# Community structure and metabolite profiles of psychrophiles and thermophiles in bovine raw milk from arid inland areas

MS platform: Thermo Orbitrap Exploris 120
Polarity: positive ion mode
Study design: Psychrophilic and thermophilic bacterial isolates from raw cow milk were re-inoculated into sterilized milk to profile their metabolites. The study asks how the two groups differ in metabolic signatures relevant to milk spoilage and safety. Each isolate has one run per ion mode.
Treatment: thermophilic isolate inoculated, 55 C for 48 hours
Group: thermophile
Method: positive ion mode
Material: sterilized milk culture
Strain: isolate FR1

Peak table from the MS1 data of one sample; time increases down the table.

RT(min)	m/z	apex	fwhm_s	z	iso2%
0.54	167.9777	1.8e5	25	-	-
0.60	130.0083	1.8e5	5	-	-
0.61	139.9827	4.2e5	25	-	-
0.61	118.0866	6.2e5	6	-	-
0.62	101.5090	2.0e5	7	-	-
0.62	170.4886	1.0e5	6	-	-
0.63	117.9599	2.7e5	5	-	-
0.64	209.9346	1.6e5	3	-	-
0.64	394.8493	1.2e5	3	1	-
0.64	250.9613	6.5e5	5	-	-
0.64	227.9452	5.5e5	5	1	13
0.64	127.0030	4.0e5	1	-	-
0.64	245.9485	2.1e5	4	-	-
0.64	221.9315	1.6e5	4	-	-
0.64	252.9590	1.1e5	5	-	-
0.64	134.9729	1.1e5	3	-	-
0.65	255.9392	5.2e5	2	1	51
0.65	142.0520	1.6e5	3	-	-
0.65	273.9506	1.4e5	2	-	-
0.65	235.9527	1.1e5	5	-	-
0.65	162.9679	5.7e5	3	-	-
0.65	118.0352	2.4e5	3	-	-
0.65	275.9504	1.5e5	2	-	-
0.65	270.9472	1.4e5	3	-	-
0.65	130.5223	1.4e5	3	-	-
0.65	215.9940	1.3e5	4	-	-
0.65	296.9663	1.2e5	3	-	-
0.66	276.9486	4.9e5	2	-	-
0.66	116.9623	4.6e5	3	-	-
0.66	258.9377	3.8e5	2	-	-
0.66	299.9645	3.6e5	3	1	16
0.66	249.9266	3.4e5	4	-	-
0.66	102.5358	3.1e5	3	-	-
0.66	157.9890	3.0e5	3	-	-
0.66	119.0143	2.6e5	3	-	-
0.66	168.0510	2.3e5	3	-	-
0.66	353.9481	2.1e5	2	1	43
0.66	251.9619	2.0e5	4	-	-
0.66	259.9370	2.0e5	3	-	-
0.66	292.9263	1.9e5	3	-	-
0.66	246.9449	1.8e5	4	-	-
0.66	260.0108	1.8e5	3	-	-
0.66	293.8991	1.7e5	4	-	-
0.66	286.9593	1.6e5	3	-	-
0.66	142.9916	1.5e5	5	-	-
0.66	100.9673	1.4e5	3	-	-
0.66	164.0674	1.3e5	3	-	-
0.66	152.0328	1.3e5	2	-	-
0.66	235.9623	1.2e5	2	-	-
0.66	398.9073	1.2e5	2	-	-
0.66	234.9620	7.7e5	3	-	-
0.66	115.9644	6.0e5	3	-	-
0.66	136.0084	5.7e5	3	-	-
0.66	198.9405	4.7e5	3	1	18
0.66	237.9091	4.4e5	4	-	-
0.66	274.9155	4.4e5	2	-	-
0.66	111.5194	4.4e5	3	-	-
0.66	152.0396	4.1e5	3	-	-
0.66	138.5112	3.5e5	3	-	-
0.66	247.8935	3.4e5	4	-	-
0.66	218.9843	2.8e5	3	1	26
0.66	429.8493	2.2e5	2	1	-
0.66	139.5277	1.9e5	2	-	-
0.66	316.9150	1.9e5	4	-	-
0.66	163.9655	1.7e5	4	-	-
0.66	356.8953	1.7e5	3	-	-
0.66	184.0286	1.7e5	3	-	-
0.66	243.9603	1.6e5	2	-	-
0.66	328.8989	1.5e5	2	-	-
0.66	143.0020	1.4e5	3	-	-
0.66	385.9016	1.4e5	3	-	-
0.66	330.9320	1.3e5	2	-	-
0.66	401.8543	1.2e5	3	-	-
0.66	300.9376	1.2e5	4	-	-
0.66	340.9177	1.1e5	3	-	-
0.66	445.8267	1.1e5	2	-	-
0.66	245.9954	1.1e5	2	-	-
0.66	136.5091	1.1e5	2	-	-
0.66	302.9367	1.1e5	3	-	-
0.66	142.9626	1.0e5	13	-	-
0.67	129.9795	7.0e5	3	-	-
0.67	265.9041	5.9e5	4	-	-
0.67	280.9940	5.7e5	3	1	17
0.67	102.9705	5.1e5	3	-	-
0.67	139.0183	4.8e5	3	-	-
0.67	248.9014	4.0e5	3	-	-
0.67	110.5418	3.7e5	3	-	-
0.67	346.9097	3.2e5	2	-	-
0.67	369.9257	3.1e5	2	1	-
0.67	143.0489	2.7e5	3	-	-
0.67	147.5164	2.5e5	3	-	-
0.67	117.9978	2.2e5	3	-	-
0.67	171.0062	2.2e5	3	-	-
0.67	362.8868	1.6e5	2	-	-
0.67	458.8565	1.5e5	2	-	-
0.67	126.9837	1.4e5	3	-	-
0.67	344.8762	1.4e5	2	-	-
0.67	198.9288	1.3e5	3	-	-
0.67	115.4951	1.2e5	3	-	-
0.67	236.9596	1.1e5	2	-	-
0.67	196.9285	1.1e5	3	-	-
0.67	266.9121	1.0e5	3	-	-
0.67	162.0079	5.5e5	3	-	-
0.67	273.9566	3.5e5	2	-	-
0.67	250.9397	3.5e5	2	-	-
0.67	134.9919	2.6e5	2	-	-
0.67	147.9902	2.5e5	2	-	-
0.67	197.9270	2.1e5	3	-	-
0.67	442.8797	1.5e5	3	-	-
0.67	231.9716	1.2e5	3	-	-
0.67	101.0119	1.2e5	5	-	-
0.67	153.9489	1.1e5	3	-	-
0.67	123.4839	1.1e5	2	-	-
0.67	392.8165	1.0e5	4	-	-
0.68	260.9252	6.7e5	4	-	-
0.68	243.9228	4.5e5	4	-	-
0.68	116.0022	2.0e5	3	-	-
0.68	219.8984	1.9e5	3	-	-
0.68	118.9842	1.8e5	3	-	-
0.68	151.9501	1.5e5	3	-	-
0.68	142.9781	1.5e5	4	-	-
0.68	289.9279	1.5e5	3	-	-
0.68	225.9122	4.1e5	4	-	-
0.68	185.0239	3.8e5	3	-	-
0.68	149.9532	2.6e5	3	-	-
0.68	199.9277	2.5e5	3	-	-
0.68	230.8906	2.1e5	3	-	-
0.68	111.0394	1.3e5	3	-	-
0.68	182.9029	1.3e5	3	-	-
0.68	117.4910	1.1e5	3	-	-
0.68	104.0306	1.0e5	3	-	-
0.69	118.4913	1.4e5	3	-	-
0.69	190.9799	1.4e5	4	-	-
0.69	266.9390	2.6e5	4	-	-
0.71	147.1132	2.4e5	3	-	-
0.71	140.0686	6.4e5	3	-	-
0.71	175.1194	3.2e5	5	-	-
0.71	334.9159	2.7e5	1	-	-
0.71	350.8937	2.2e5	1	-	-
0.71	266.9284	2.0e5	1	-	-
0.71	282.9061	1.7e5	1	-	-
0.72	152.9476	5.2e5	2	-	-
0.72	204.9576	3.6e5	2	-	-
0.72	185.1153	2.5e5	5	-	-
0.72	402.9036	2.5e5	1	-	-
0.72	418.8803	1.9e5	1	-	-
0.72	486.8673	1.8e5	1	-	-
0.72	470.8911	1.7e5	1	-	-
0.72	162.9075	1.6e5	4	-	-
0.72	366.8664	1.6e5	2	-	-
0.72	298.8784	1.3e5	2	-	-
0.72	538.8786	1.3e5	1	-	-
0.72	246.1108	1.3e5	2	-	-
0.72	554.8553	1.3e5	2	-	-
0.72	434.8541	1.2e5	2	-	-
0.72	690.8286	1.2e5	2	-	-
0.72	606.8661	1.1e5	1	-	-
0.72	502.8415	1.0e5	2	-	-
0.72	560.8729	7.6e5	2	1	-
0.72	628.8604	6.2e5	2	-	-
0.72	408.9205	6.1e5	2	1	16
0.72	340.9329	5.4e5	2	1	-
0.72	696.8476	4.7e5	2	-	-
0.72	476.9081	4.7e5	2	1	16
0.72	764.8353	4.4e5	2	1	-
0.72	544.8957	4.2e5	2	1	-
0.72	612.8835	3.8e5	1	1	21
0.72	680.8705	2.8e5	1	-	-
0.72	748.8584	2.5e5	1	-	-
0.72	884.8340	1.4e5	1	-	-
0.72	170.9582	1.1e5	2	-	-
0.73	301.1420	6.9e5	4	1	-
0.73	440.8708	6.7e5	2	1	32
0.73	372.8833	6.5e5	2	-	-
0.73	253.9104	5.7e5	3	-	-
0.73	106.9507	4.6e5	1	-	-
0.73	576.8462	4.5e5	2	1	28
0.73	275.8923	4.3e5	3	-	-
0.73	644.8338	4.2e5	2	1	34
0.73	712.8211	3.9e5	2	-	-
0.73	778.8402	3.8e5	1	-	-
0.73	780.8089	3.8e5	2	1	22
0.73	676.8581	3.6e5	2	-	-
0.73	832.8230	3.2e5	2	-	-
0.73	848.7964	3.1e5	1	1	28
0.73	900.8111	2.7e5	2	-	-
0.73	668.8715	2.3e5	1	-	-
0.73	736.8585	2.3e5	1	-	-
0.73	621.8435	2.1e5	2	1	-
0.73	968.7990	2.0e5	1	-	-
0.73	948.8108	1.7e5	1	-	-
0.73	984.7723	1.6e5	2	-	-
0.73	389.8861	1.6e5	3	-	-
0.73	757.8157	1.6e5	2	1	-
0.73	809.8247	1.5e5	1	1	-
0.73	816.8459	1.5e5	2	-	-
0.73	642.8655	1.5e5	1	-	-
0.73	825.8030	1.5e5	2	1	-
0.73	707.8431	1.5e5	1	-	-
0.73	733.8496	1.5e5	1	-	-
